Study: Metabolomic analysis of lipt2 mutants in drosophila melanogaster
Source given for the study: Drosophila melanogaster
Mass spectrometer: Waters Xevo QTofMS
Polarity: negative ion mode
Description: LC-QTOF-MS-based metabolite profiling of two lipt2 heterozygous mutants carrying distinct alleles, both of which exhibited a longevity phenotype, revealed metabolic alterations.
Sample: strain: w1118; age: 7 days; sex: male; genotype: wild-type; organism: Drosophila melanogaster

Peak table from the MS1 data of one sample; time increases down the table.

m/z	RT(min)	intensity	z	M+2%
188.969	0.14	5.4e0	-	-
96.969	0.14	3.0e0	-	-
218.005	0.15	6.3e0	-	-
209.003	0.18	2.0e0	-	-
105.024	0.21	3.0e0	-	-
116.977	0.24	3.0e0	-	-
109.042	0.40	1.1e1	-	-
60.022	0.40	6.1e0	-	-
100.039	0.45	5.1e0	-	-
157.038	0.46	9.7e0	-	-
772.289	0.46	8.1e0	-	-
85.028	0.47	6.1e0	-	-
342.107	0.49	1.5e1	-	-
60.017	0.50	4.1e0	-	-
425.148	0.54	9.4e0	-	-
129.019	0.54	7.1e0	-	-
142.017	0.64	8.6e0	-	-
334.130	0.64	3.0e0	-	-
118.919	0.65	1.2e1	-	-
201.028	0.65	1.2e1	-	-
109.038	0.66	3.0e0	-	-
112.987	0.67	1.3e1	-	-
131.046	0.68	5.1e0	-	-
203.990	0.68	4.1e0	-	-
158.990	0.70	6.1e0	-	-
240.974	0.72	1.3e1	-	-
215.036	0.72	9.1e0	-	-
99.012	0.72	3.0e0	-	-
142.977	0.73	1.4e1	-	-
71.012	0.74	8.1e0	-	-
219.010	0.75	3.0e0	-	-
156.101	0.77	2.0e0	-	-
60.018	0.78	3.0e0	-	-
101.024	0.87	1.3e1	-	-
98.025	0.87	5.1e0	-	-
101.021	0.88	5.7e0	-	-
224.046	0.88	3.0e0	-	-
114.020	0.89	8.1e0	-	-
114.053	0.91	6.1e0	-	-
116.010	0.91	3.0e0	-	-
287.050	0.92	1.3e1	-	-
168.031	0.93	1.2e1	-	-
134.044	0.93	1.2e1	-	-
240.972	0.93	9.1e0	-	-
201.024	0.95	4.1e0	-	-
73.032	0.95	2.0e0	-	-
142.973	0.98	1.0e1	-	-
60.019	0.98	6.1e0	-	-
73.032	1.00	2.0e0	-	-
89.025	1.01	1.2e1	-	-
277.054	1.02	1.3e1	-	-
263.038	1.02	7.1e0	-	-
75.009	1.04	1.4e1	-	-
179.055	1.04	1.2e1	-	-
120.033	1.04	3.0e0	-	-
72.994	1.06	1.2e1	-	-
96.020	1.06	1.2e1	-	-
351.048	1.06	8.0e0	-	-
87.013	1.07	7.1e0	-	-
417.023	1.07	3.0e0	-	-
199.053	1.08	1.0e1	-	-
74.942	1.09	1.2e1	-	-
116.976	1.09	9.1e0	-	-
99.581	1.10	2.0e0	-	-
253.011	1.12	1.0e1	-	-
156.109	1.13	4.1e0	-	-
87.040	1.13	2.0e0	-	-
88.041	1.14	3.0e0	-	-
178.044	1.14	3.0e0	-	-
192.019	1.16	9.1e0	-	-
83.015	1.16	5.1e0	-	-
71.015	1.17	1.4e1	-	-
101.022	1.17	7.1e0	-	-
57.037	1.17	6.1e0	-	-
376.107	1.17	5.1e0	-	-
73.032	1.17	4.1e0	-	-
519.059	1.19	1.3e1	-	-
253.074	1.20	1.4e1	-	-
170.833	1.20	7.1e0	-	-
245.012	1.21	1.5e1	-	-
114.997	1.21	4.3e0	-	-
228.175	1.21	4.1e0	-	-
130.021	1.22	6.1e0	-	-
179.051	1.22	6.1e0	-	-
83.012	1.22	5.0e0	-	-
118.972	1.23	5.1e0	-	-
161.010	1.24	5.1e0	-	-
114.061	1.24	4.1e0	-	-
140.010	1.26	9.1e0	-	-
166.021	1.26	8.1e0	-	-
120.041	1.26	2.0e0	-	-
127.997	1.34	3.0e0	-	-
61.019	1.35	2.0e0	-	-
242.969	1.36	1.4e1	-	-
142.022	1.36	1.2e1	-	-
142.980	1.36	1.0e1	-	-
188.978	1.36	5.7e0	-	-
60.018	1.36	4.1e0	-	-
156.101	1.41	3.0e0	-	-
191.029	1.43	2.0e0	-	-
105.019	1.47	5.1e0	-	-
289.038	1.48	1.0e1	-	-
174.835	1.48	2.0e0	-	-
146.050	1.49	1.2e1	-	-
244.967	1.49	5.1e0	-	-
128.960	1.50	5.1e0	-	-
125.044	1.51	2.0e0	-	-
171.006	1.55	1.2e1	-	-
142.979	1.57	1.2e1	-	-
332.094	1.57	8.7e0	-	-
242.088	1.58	1.4e1	-	-
78.956	1.58	7.1e0	-	-
87.051	1.58	2.0e0	-	-
156.077	1.59	9.1e0	-	-
226.999	1.59	5.1e0	-	-
248.049	1.59	3.0e0	-	-
191.019	1.62	7.1e0	-	-
89.024	1.63	7.1e0	-	-
142.023	1.63	7.1e0	-	-
142.975	1.64	1.5e1	-	-
253.068	1.64	1.1e1	-	-
60.019	1.64	7.1e0	-	-
201.024	1.65	5.8e0	-	-
195.053	1.65	5.1e0	-	-
142.978	1.71	1.4e1	-	-
61.017	1.72	3.0e0	-	-
70.951	1.72	2.0e0	-	-
89.021	1.73	2.0e0	-	-
191.019	1.76	2.0e0	-	-
243.972	1.78	2.0e0	-	-
231.026	1.79	1.0e1	-	-
172.828	1.79	4.1e0	-	-
143.069	1.85	2.0e0	-	-
61.019	1.86	3.0e0	-	-
218.009	1.88	1.0e1	-	-
240.972	1.90	1.2e1	-	-
133.052	1.90	5.5e0	-	-
157.995	1.90	5.1e0	-	-
142.022	1.91	1.0e1	-	-
96.967	1.92	8.1e0	-	-
128.959	1.93	6.1e0	-	-
244.965	1.99	8.1e0	-	-
218.004	2.00	7.1e0	-	-
116.976	2.02	5.0e0	-	-
188.968	2.05	7.2e0	-	-
140.007	2.10	3.9e0	-	-
130.953	2.10	2.0e0	-	-
60.017	2.13	6.6e0	-	-
142.974	2.14	1.3e1	-	-
209.000	2.20	3.0e0	-	-
96.971	2.21	1.0e1	-	-
188.971	2.21	9.1e0	-	-
253.070	2.23	4.1e0	-	-
78.956	2.24	3.0e0	-	-
223.022	2.24	2.0e0	-	-
142.022	2.26	1.2e1	-	-
78.956	2.32	3.0e0	-	-
188.966	2.38	5.1e0	-	-
309.352	2.38	2.0e0	-	-
242.971	2.39	8.1e0	-	-
60.018	2.40	5.1e0	-	-
103.037	2.41	3.0e0	-	-
186.966	2.44	2.0e0	-	-
344.030	2.45	1.3e1	-	-
299.009	2.45	4.1e0	-	-
426.039	2.46	4.1e0	-	-
201.029	2.49	5.1e0	-	-
78.955	2.49	4.1e0	-	-
128.962	2.51	6.5e0	-	-
244.963	2.52	8.1e0	-	-
142.021	2.53	1.1e1	-	-
114.052	2.54	2.0e0	-	-
270.960	2.56	2.0e0	-	-
125.044	2.62	3.0e0	-	-
102.953	2.63	3.0e0	-	-
60.020	2.65	5.1e0	-	-
78.962	2.68	3.0e0	-	-
156.106	2.70	4.1e0	-	-
203.993	2.72	4.1e0	-	-
128.038	2.74	2.0e0	-	-
326.113	2.77	1.0e1	-	-
188.977	2.77	8.1e0	-	-
60.016	2.77	8.0e0	-	-
295.133	2.79	8.1e0	-	-
148.233	2.80	3.0e0	-	-
61.017	2.80	2.0e0	-	-
96.967	2.82	6.1e0	-	-
219.006	2.91	3.0e0	-	-
203.082	2.93	1.3e1	-	-
158.063	2.93	1.2e1	-	-
144.046	2.94	9.7e0	-	-
188.973	2.94	7.1e0	-	-
89.026	2.95	5.1e0	-	-
156.106	2.97	5.1e0	-	-
96.971	3.01	8.1e0	-	-
188.973	3.01	7.1e0	-	-
255.237	3.01	3.0e0	-	-
91.009	3.01	2.0e0	-	-
142.023	3.08	1.2e1	-	-
223.012	3.14	2.0e0	-	-
